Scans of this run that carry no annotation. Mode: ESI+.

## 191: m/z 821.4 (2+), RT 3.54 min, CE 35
{"Mz": [668.4, 682.3, 739.1, 804.0, 804.7, 812.7, 1169.6, 1226.5, 1246.5, 1247.6],
 "rel": [496, 573, 392, 323, 374, 999, 370, 409, 329, 339]}

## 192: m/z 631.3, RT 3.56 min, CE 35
{"Mz": [365.3, 387.2, 567.3, 599.3],
 "rel": [56, 49, 66, 999]}

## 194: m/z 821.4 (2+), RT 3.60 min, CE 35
{"Mz": [648.3, 668.5, 677.0, 682.5, 804.2, 812.7, 1133.5, 1169.5, 1226.5, 1246.7],
 "rel": [257, 448, 272, 894, 678, 999, 298, 400, 362, 367]}

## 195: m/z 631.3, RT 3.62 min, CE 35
{"Mz": [365.2, 387.3, 567.2, 599.3],
 "rel": [40, 58, 50, 999]}

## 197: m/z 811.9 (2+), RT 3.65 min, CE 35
{"Mz": [666.6, 680.2, 681.0, 723.5, 736.8, 737.5, 788.7, 794.1, 1165.5, 1166.5],
 "rel": [156, 460, 404, 146, 790, 999, 250, 150, 173, 142]}

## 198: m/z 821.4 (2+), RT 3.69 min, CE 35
{"Mz": [668.3, 682.5, 725.0, 739.1, 804.3, 812.7, 1133.6, 1169.5, 1226.5, 1246.6],
 "rel": [341, 863, 415, 425, 690, 999, 390, 552, 521, 492]}

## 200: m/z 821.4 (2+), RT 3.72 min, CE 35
{"Mz": [668.3, 682.5, 739.0, 799.1, 804.1, 812.8, 1133.5, 1169.4, 1226.5, 1246.6],
 "rel": [310, 675, 358, 252, 414, 999, 303, 378, 342, 393]}

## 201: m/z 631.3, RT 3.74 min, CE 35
{"Mz": [365.4, 387.3, 567.3, 599.3],
 "rel": [54, 70, 86, 999]}

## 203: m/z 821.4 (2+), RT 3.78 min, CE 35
{"Mz": [668.4, 682.5, 739.1, 804.6, 812.4, 813.0, 1133.6, 1169.4, 1226.5, 1246.6],
 "rel": [750, 999, 559, 824, 439, 900, 434, 526, 503, 450]}

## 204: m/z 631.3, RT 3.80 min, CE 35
{"Mz": [365.3, 567.2, 599.3],
 "rel": [67, 58, 999]}

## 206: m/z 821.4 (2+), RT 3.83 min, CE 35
{"Mz": [668.5, 682.5, 724.8, 733.5, 738.9, 804.2, 812.8, 1169.5, 1226.6, 1246.6],
 "rel": [562, 629, 266, 287, 295, 506, 999, 357, 436, 334]}

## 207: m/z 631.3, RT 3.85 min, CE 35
{"Mz": [365.2, 387.2, 419.2, 567.3, 599.3],
 "rel": [52, 58, 41, 77, 999]}

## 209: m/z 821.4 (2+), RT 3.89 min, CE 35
{"Mz": [668.3, 682.5, 739.1, 799.0, 804.2, 812.7, 1133.5, 1169.4, 1226.5, 1246.6],
 "rel": [653, 982, 510, 423, 700, 999, 524, 484, 490, 538]}

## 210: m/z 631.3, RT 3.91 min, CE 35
{"Mz": [335.2, 365.3, 387.3, 567.2, 599.3],
 "rel": [54, 52, 74, 77, 999]}

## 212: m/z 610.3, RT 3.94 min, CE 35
{"Mz": [195.1, 368.2, 397.2, 398.2, 436.2, 437.2, 448.2, 449.2, 577.3, 578.3],
 "rel": [169, 93, 694, 685, 135, 108, 999, 946, 107, 228]}

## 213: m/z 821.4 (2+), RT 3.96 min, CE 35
{"Mz": [668.3, 682.2, 682.9, 738.9, 804.2, 812.7, 1133.6, 1169.4, 1226.5, 1246.7],
 "rel": [340, 604, 388, 331, 632, 999, 416, 352, 550, 439]}

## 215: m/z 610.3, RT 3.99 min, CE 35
{"Mz": [195.1, 366.2, 397.3, 398.2, 436.2, 437.3, 448.2, 449.3, 577.3, 578.3],
 "rel": [157, 109, 732, 582, 130, 108, 999, 825, 115, 200]}

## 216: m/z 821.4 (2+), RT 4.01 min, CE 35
{"Mz": [668.5, 682.2, 702.1, 738.9, 804.1, 812.7, 1133.5, 1169.6, 1226.5, 1246.6],
 "rel": [587, 480, 383, 366, 650, 999, 377, 328, 524, 371]}

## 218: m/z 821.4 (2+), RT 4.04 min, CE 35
{"Mz": [668.5, 682.4, 691.1, 739.0, 804.3, 812.6, 1133.4, 1169.5, 1226.5, 1246.7],
 "rel": [575, 919, 481, 686, 554, 999, 416, 544, 684, 650]}

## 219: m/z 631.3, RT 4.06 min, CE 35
{"Mz": [365.2, 387.3, 567.3, 599.3],
 "rel": [52, 80, 63, 999]}

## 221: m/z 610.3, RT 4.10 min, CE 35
{"Mz": [195.0, 365.2, 368.2, 397.3, 398.3, 436.1, 448.2, 449.3, 577.3, 578.3],
 "rel": [135, 101, 103, 721, 405, 145, 999, 605, 146, 162]}

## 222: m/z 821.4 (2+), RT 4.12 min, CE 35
{"Mz": [668.3, 682.5, 739.0, 804.3, 812.7, 1133.5, 1169.4, 1226.6, 1227.7, 1246.6],
 "rel": [429, 912, 681, 679, 999, 365, 382, 525, 295, 395]}

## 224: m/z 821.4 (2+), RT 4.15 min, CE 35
{"Mz": [668.5, 682.3, 702.0, 739.0, 804.4, 812.7, 1133.6, 1169.5, 1226.6, 1246.6],
 "rel": [592, 741, 272, 409, 490, 999, 332, 497, 541, 388]}

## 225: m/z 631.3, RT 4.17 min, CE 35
{"Mz": [365.3, 387.3, 567.2, 599.3],
 "rel": [71, 74, 73, 999]}

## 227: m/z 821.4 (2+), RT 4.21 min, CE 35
{"Mz": [668.5, 682.6, 738.8, 804.1, 804.9, 812.7, 1133.5, 1169.5, 1226.5, 1246.6],
 "rel": [547, 959, 285, 551, 283, 999, 400, 450, 371, 382]}

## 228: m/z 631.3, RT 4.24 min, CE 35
{"Mz": [335.1, 365.3, 387.2, 567.1, 599.2],
 "rel": [44, 61, 55, 42, 999]}

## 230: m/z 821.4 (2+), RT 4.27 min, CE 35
{"Mz": [668.3, 677.1, 682.7, 804.1, 812.7, 1133.4, 1169.6, 1226.5, 1227.5, 1246.6],
 "rel": [349, 338, 715, 540, 999, 388, 456, 507, 395, 334]}

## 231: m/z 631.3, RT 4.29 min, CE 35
{"Mz": [365.2, 387.3, 567.2, 599.3],
 "rel": [42, 67, 57, 999]}

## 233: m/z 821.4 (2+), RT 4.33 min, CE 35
{"Mz": [668.6, 682.4, 724.9, 733.6, 739.0, 804.6, 812.8, 1169.4, 1226.6, 1246.6],
 "rel": [496, 598, 295, 321, 429, 497, 999, 390, 395, 291]}

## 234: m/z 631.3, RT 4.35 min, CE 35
{"Mz": [365.2, 387.3, 567.3, 599.3],
 "rel": [57, 69, 68, 999]}

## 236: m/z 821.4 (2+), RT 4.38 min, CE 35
{"Mz": [668.5, 682.6, 733.7, 799.2, 804.6, 812.8, 1133.5, 1169.5, 1226.6, 1246.6],
 "rel": [581, 900, 393, 333, 618, 999, 383, 385, 378, 476]}

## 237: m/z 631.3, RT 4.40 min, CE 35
{"Mz": [365.4, 387.3, 419.3, 567.2, 599.2],
 "rel": [44, 52, 44, 53, 999]}

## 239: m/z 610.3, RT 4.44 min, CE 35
{"Mz": [195.1, 365.3, 368.2, 397.2, 398.3, 436.3, 448.2, 449.2, 577.3, 578.3],
 "rel": [131, 85, 85, 686, 483, 135, 999, 621, 137, 140]}

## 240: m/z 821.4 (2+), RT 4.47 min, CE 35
{"Mz": [668.5, 682.5, 739.2, 799.1, 804.5, 812.7, 1133.5, 1169.5, 1226.5, 1246.7],
 "rel": [613, 999, 530, 335, 501, 787, 355, 392, 482, 348]}

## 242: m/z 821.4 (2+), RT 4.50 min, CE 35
{"Mz": [668.5, 677.0, 682.2, 725.1, 739.0, 804.3, 812.7, 1133.5, 1169.5, 1226.5],
 "rel": [907, 417, 686, 354, 563, 590, 999, 351, 511, 518]}

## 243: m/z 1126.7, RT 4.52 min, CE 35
{"Mz": [997.7, 1040.6, 1066.8, 1067.8, 1068.8, 1107.7, 1108.7],
 "rel": [78, 55, 138, 646, 999, 111, 336]}

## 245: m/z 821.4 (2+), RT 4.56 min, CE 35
{"Mz": [668.3, 668.9, 682.3, 739.0, 804.3, 812.7, 1133.6, 1169.5, 1226.5, 1246.6],
 "rel": [367, 357, 672, 515, 630, 999, 419, 469, 489, 500]}

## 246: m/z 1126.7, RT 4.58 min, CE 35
{"Mz": [996.5, 997.7, 1040.6, 1067.7, 1068.7, 1107.6, 1108.7],
 "rel": [44, 56, 49, 345, 999, 61, 280]}

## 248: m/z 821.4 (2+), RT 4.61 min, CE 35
{"Mz": [668.5, 682.4, 683.0, 733.6, 804.2, 812.7, 1133.5, 1169.5, 1226.6, 1246.6],
 "rel": [675, 570, 300, 331, 703, 999, 351, 460, 549, 542]}

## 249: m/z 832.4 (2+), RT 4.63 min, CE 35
{"Mz": [605.4, 713.0, 811.4, 812.1, 815.7, 823.7, 824.4, 1042.5, 1059.4, 1060.4],
 "rel": [828, 999, 500, 186, 674, 618, 472, 287, 573, 261]}

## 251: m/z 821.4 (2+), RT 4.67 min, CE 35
{"Mz": [668.5, 682.5, 738.8, 804.2, 812.4, 813.0, 1133.5, 1169.5, 1226.5, 1246.6],
 "rel": [667, 999, 448, 788, 484, 929, 506, 467, 599, 615]}

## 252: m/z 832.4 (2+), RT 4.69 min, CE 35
{"Mz": [605.4, 702.1, 704.6, 713.1, 811.6, 815.2, 816.0, 824.1, 1042.5, 1059.4],
 "rel": [717, 191, 166, 829, 582, 446, 192, 999, 219, 615]}

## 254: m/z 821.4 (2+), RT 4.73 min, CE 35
{"Mz": [668.3, 676.9, 682.2, 738.8, 804.6, 812.7, 1169.5, 1226.5, 1246.6, 1247.6],
 "rel": [329, 367, 554, 334, 442, 999, 369, 499, 401, 330]}

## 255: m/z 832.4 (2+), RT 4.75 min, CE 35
{"Mz": [605.3, 702.3, 712.9, 811.6, 815.3, 823.8, 824.5, 1042.6, 1059.5, 1060.5],
 "rel": [964, 266, 828, 824, 935, 999, 403, 375, 870, 299]}

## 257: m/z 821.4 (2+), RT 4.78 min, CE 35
{"Mz": [668.4, 682.5, 739.1, 799.1, 804.5, 812.7, 1133.6, 1169.5, 1226.5, 1246.6],
 "rel": [640, 959, 489, 308, 739, 999, 296, 436, 456, 394]}

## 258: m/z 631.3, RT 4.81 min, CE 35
{"Mz": [365.3, 387.2, 567.2, 599.3],
 "rel": [41, 47, 71, 999]}

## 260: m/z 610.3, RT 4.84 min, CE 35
{"Mz": [195.1, 365.2, 368.1, 397.2, 398.3, 436.3, 448.2, 449.2, 577.3, 578.3],
 "rel": [142, 95, 109, 680, 502, 133, 999, 647, 138, 167]}

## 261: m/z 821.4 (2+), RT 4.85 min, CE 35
{"Mz": [668.5, 677.1, 682.5, 804.2, 812.7, 1133.6, 1169.6, 1226.5, 1227.5, 1246.6],
 "rel": [577, 231, 698, 550, 999, 321, 284, 421, 219, 373]}

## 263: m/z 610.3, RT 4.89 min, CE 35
{"Mz": [195.1, 365.3, 368.2, 397.2, 398.2, 436.2, 448.2, 449.2, 577.3, 578.3],
 "rel": [168, 96, 100, 736, 528, 125, 999, 705, 151, 174]}

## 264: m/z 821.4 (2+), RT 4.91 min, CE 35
{"Mz": [668.6, 682.2, 682.8, 725.2, 804.2, 812.7, 1133.6, 1169.4, 1226.5, 1246.6],
 "rel": [752, 718, 326, 398, 716, 999, 467, 455, 565, 455]}

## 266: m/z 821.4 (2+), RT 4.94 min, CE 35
{"Mz": [668.3, 682.5, 691.2, 738.8, 799.1, 804.2, 812.7, 1169.5, 1226.4, 1246.6],
 "rel": [536, 789, 356, 454, 363, 671, 999, 400, 539, 490]}

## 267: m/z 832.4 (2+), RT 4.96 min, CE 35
{"Mz": [605.3, 713.0, 811.7, 815.7, 823.8, 824.5, 1042.5, 1059.5, 1060.5, 1246.6],
 "rel": [516, 999, 612, 579, 670, 323, 243, 538, 236, 193]}

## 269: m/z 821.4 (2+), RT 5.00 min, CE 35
{"Mz": [668.5, 682.5, 691.2, 733.6, 738.9, 804.3, 812.8, 1169.5, 1226.5, 1246.6],
 "rel": [503, 722, 357, 340, 295, 580, 999, 304, 383, 366]}

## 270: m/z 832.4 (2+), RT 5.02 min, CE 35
{"Mz": [605.4, 704.6, 712.9, 811.6, 815.6, 823.9, 824.6, 1042.4, 1059.5, 1060.6],
 "rel": [975, 298, 762, 673, 810, 999, 391, 294, 834, 303]}

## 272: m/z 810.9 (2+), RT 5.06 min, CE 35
{"Mz": [666.1, 679.9, 680.5, 722.7, 736.6, 787.9, 788.6, 793.2, 1164.5, 1165.6],
 "rel": [137, 335, 232, 153, 999, 119, 87, 89, 159, 97]}

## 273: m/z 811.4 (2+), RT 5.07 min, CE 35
{"Mz": [666.2, 680.2, 681.1, 723.0, 736.7, 737.5, 788.2, 793.2, 1164.5, 1165.6],
 "rel": [143, 508, 104, 108, 999, 183, 165, 71, 130, 128]}

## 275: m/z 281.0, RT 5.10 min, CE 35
{"Mz": [239.9],
 "rel": [999]}

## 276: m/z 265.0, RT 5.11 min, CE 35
{"Mz": [223.9, 241.8],
 "rel": [999, 184]}

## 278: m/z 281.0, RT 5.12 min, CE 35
{"Mz": [239.9, 257.8],
 "rel": [999, 65]}

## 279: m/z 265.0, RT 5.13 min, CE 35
{"Mz": [223.9, 241.8],
 "rel": [999, 183]}

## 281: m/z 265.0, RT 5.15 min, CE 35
{"Mz": [223.9, 241.8],
 "rel": [999, 188]}

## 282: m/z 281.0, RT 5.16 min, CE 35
{"Mz": [239.9, 257.3, 258.0, 265.0],
 "rel": [999, 84, 44, 121]}

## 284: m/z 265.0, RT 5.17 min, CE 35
{"Mz": [223.9, 241.8],
 "rel": [999, 191]}

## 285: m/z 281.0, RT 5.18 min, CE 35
{"Mz": [183.0, 225.0, 235.1, 237.1, 239.9, 257.4, 259.8, 260.6, 263.2, 269.0],
 "rel": [169, 54, 85, 90, 999, 105, 92, 68, 100, 103]}

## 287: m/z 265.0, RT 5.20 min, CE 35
{"Mz": [224.0, 241.8],
 "rel": [999, 199]}

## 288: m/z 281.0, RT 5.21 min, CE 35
{"Mz": [183.0, 195.1, 235.1, 239.3, 239.9, 257.8, 260.0, 260.8, 266.9, 269.5],
 "rel": [173, 103, 104, 166, 999, 134, 173, 118, 107, 133]}

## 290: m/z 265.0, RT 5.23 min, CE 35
{"Mz": [223.9, 241.8],
 "rel": [999, 199]}

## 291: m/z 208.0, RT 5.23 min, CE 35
{"Mz": [110.0, 162.1, 166.1, 167.1, 180.0, 185.0, 187.0, 190.1, 195.6, 196.4],
 "rel": [44, 70, 77, 999, 76, 201, 332, 134, 75, 90]}

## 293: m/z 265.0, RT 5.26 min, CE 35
{"Mz": [223.9, 241.8],
 "rel": [999, 198]}

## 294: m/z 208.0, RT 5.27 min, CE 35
{"Mz": [110.0, 162.1, 164.1, 167.1, 169.0, 184.5, 185.1, 187.1, 190.0, 196.1],
 "rel": [108, 70, 60, 999, 70, 73, 140, 539, 274, 191]}

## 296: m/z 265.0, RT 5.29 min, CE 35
{"Mz": [223.9, 241.8],
 "rel": [999, 210]}

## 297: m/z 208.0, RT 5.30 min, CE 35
{"Mz": [128.0, 164.0, 166.1, 167.1, 168.1, 180.0, 185.0, 187.2, 190.0, 195.8],
 "rel": [160, 135, 150, 999, 166, 171, 317, 668, 690, 312]}

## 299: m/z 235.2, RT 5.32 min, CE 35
{"Mz": [86.1],
 "rel": [999]}

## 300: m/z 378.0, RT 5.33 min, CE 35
{"Mz": [310.0],
 "rel": [999]}

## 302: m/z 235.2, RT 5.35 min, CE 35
{"Mz": [86.1],
 "rel": [999]}

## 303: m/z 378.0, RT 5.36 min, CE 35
{"Mz": [310.0],
 "rel": [999]}

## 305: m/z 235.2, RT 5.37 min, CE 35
{"Mz": [86.1],
 "rel": [999]}

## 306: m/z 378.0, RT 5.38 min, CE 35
{"Mz": [310.0],
 "rel": [999]}

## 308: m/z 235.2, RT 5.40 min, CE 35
{"Mz": [86.1],
 "rel": [999]}

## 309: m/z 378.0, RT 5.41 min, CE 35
{"Mz": [310.0],
 "rel": [999]}

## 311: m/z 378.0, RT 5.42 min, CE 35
{"Mz": [310.0],
 "rel": [999]}

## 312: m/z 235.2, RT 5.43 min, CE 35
{"Mz": [86.1],
 "rel": [999]}

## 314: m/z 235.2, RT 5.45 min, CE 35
{"Mz": [86.1],
 "rel": [999]}

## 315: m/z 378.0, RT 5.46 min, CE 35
{"Mz": [310.0],
 "rel": [999]}

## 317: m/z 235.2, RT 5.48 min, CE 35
{"Mz": [86.1],
 "rel": [999]}

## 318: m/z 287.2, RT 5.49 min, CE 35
{"Mz": [212.9, 246.1],
 "rel": [999, 55]}

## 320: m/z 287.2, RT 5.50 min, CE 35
{"Mz": [213.0, 225.1, 243.0],
 "rel": [999, 46, 63]}

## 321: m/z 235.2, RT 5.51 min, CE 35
{"Mz": [86.1],
 "rel": [999]}

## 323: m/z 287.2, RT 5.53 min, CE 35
{"Mz": [212.9, 243.1, 269.0],
 "rel": [999, 66, 43]}

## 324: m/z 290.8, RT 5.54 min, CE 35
{"Mz": [206.8],
 "rel": [999]}

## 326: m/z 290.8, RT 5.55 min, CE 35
{"Mz": [206.8],
 "rel": [999]}

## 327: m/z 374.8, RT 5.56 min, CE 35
{"Mz": [290.7, 314.9],
 "rel": [999, 52]}

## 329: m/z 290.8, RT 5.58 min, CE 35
{"Mz": [207.0],
 "rel": [999]}

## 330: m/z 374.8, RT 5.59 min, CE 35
{"Mz": [290.8, 314.9],
 "rel": [999, 45]}

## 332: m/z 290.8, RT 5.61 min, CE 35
{"Mz": [206.9],
 "rel": [999]}

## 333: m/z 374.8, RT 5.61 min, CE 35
{"Mz": [290.8],
 "rel": [999]}

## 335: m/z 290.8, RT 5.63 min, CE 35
{"Mz": [206.8],
 "rel": [999]}

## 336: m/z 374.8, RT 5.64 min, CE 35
{"Mz": [290.7],
 "rel": [999]}

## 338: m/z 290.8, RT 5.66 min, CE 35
{"Mz": [206.9],
 "rel": [999]}

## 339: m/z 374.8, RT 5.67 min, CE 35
{"Mz": [290.8],
 "rel": [999]}

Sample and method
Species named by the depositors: Eucommia ulmoides
MS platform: LTQ-FT (Thermo Fisher Scientific)
Sample: tissue: leaf; organism: Eucommia ulmoides; isolate: KDRI2022_SE33_EU0001
Project: Eucommia ulmoides leaf metabolite analysis
